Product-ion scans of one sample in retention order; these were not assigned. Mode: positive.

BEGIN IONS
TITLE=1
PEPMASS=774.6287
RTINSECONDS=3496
120.9663 33
164.0086 98
184.0735 999
185.0771 180
186.0779 58
307.3000 22
463.2229 40
611.5413 24
633.5225 108
731.5002 259
END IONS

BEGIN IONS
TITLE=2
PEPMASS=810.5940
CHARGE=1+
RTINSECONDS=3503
146.9820 999
184.0735 562
467.2540 50
605.5515 449
606.5542 113
627.5328 717
628.5363 186
751.5253 238
752.5298 67
810.5990 94
END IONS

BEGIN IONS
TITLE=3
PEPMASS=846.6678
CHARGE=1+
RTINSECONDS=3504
184.0129 272
283.2856 44
309.3702 41
552.5273 22
660.7957 24
661.7453 306
663.7073 21
705.7346 103
786.6943 111
787.6791 644
788.6965 999
828.9449 56
END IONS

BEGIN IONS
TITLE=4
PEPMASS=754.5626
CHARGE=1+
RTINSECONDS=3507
295.3231 21
361.2773 147
362.2958 253
363.2929 153
390.3246 38
392.3487 678
393.3225 999
394.3139 583
613.6283 75
695.5397 21
735.7304 43
736.6534 290
END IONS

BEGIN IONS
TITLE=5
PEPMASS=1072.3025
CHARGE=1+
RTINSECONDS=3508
266.9676 64
267.9808 26
269.0596 28
281.0963 126
282.0453 62
325.0892 29
341.0825 111
342.0822 53
355.1098 599
356.1253 247
371.1357 123
372.2079 58
415.1693 29
429.1974 338
430.2231 180
445.2058 112
446.1411 94
503.2299 218
504.2027 237
519.3554 23
577.1682 51
578.2270 80
800.3364 40
816.3885 31
1021.6241 34
1022.4475 34
1036.6260 78
1038.1781 999
END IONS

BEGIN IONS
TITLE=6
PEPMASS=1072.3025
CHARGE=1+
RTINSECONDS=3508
265.1800 28
266.9598 99
268.9795 30
280.9961 216
284.9346 47
299.0138 35
325.0320 40
341.0156 178
355.0491 944
359.0556 26
371.0629 201
415.1061 21
429.0587 595
445.1198 194
503.1037 544
519.1227 76
577.0635 164
593.1545 22
667.2713 31
798.9869 84
814.6276 23
815.2725 21
1020.3112 27
1021.1572 33
1034.8279 33
1036.3713 306
1037.2678 999
1037.9227 22
END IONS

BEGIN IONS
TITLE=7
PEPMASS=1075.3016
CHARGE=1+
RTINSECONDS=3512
281.0163 112
282.0079 80
298.7976 49
327.0169 40
341.0878 113
343.0785 70
355.1171 224
356.0776 370
357.0972 219
358.0935 84
371.0599 140
372.2100 81
373.2938 73
429.1057 110
430.1620 175
431.1022 203
432.1331 58
446.1530 87
447.2008 50
503.2240 106
504.1727 124
505.2260 142
506.2056 149
577.3046 43
579.2004 44
1024.2761 47
1039.0073 147
1040.1761 999
END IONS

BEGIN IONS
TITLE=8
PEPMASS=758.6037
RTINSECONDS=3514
184.0056 999
489.2935 56
490.3359 24
504.4068 59
617.6477 253
659.6133 106
660.6168 94
698.6116 35
END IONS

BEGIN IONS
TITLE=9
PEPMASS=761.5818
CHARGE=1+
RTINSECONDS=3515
124.9997 21
184.0733 999
185.0770 123
294.3156 181
295.3188 57
END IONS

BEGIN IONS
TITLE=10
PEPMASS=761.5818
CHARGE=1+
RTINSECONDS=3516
183.9864 999
184.9614 68
294.2952 241
295.2686 60
296.2882 27
END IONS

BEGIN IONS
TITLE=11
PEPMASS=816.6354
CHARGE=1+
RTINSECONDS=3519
183.9854 999
184.9689 272
185.9943 95
693.5652 21
757.6602 116
773.5021 74
END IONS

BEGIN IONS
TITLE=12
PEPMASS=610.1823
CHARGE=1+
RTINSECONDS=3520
147.0661 64
149.0453 205
167.0560 25
221.0850 413
222.0855 43
225.0434 29
239.0957 111
266.9997 178
268.0000 20
281.0521 263
282.0525 37
285.0104 307
286.0105 43
299.0624 166
300.0627 25
326.9668 38
344.9777 49
355.0708 999
356.0711 203
400.9855 190
401.9862 42
415.0380 108
416.0384 24
418.9961 53
END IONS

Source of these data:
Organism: Homo sapiens
Mass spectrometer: LTQ Orbitrap Velos
Study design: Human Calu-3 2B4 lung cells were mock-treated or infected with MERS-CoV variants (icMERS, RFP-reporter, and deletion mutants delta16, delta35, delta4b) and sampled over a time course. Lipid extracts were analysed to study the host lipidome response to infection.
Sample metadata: treatment: MERS-CoV expressing RFP infection; material: Calu-3 2B4 cells; time: 3 hours; method: lipidomics, positive mode
Dataset: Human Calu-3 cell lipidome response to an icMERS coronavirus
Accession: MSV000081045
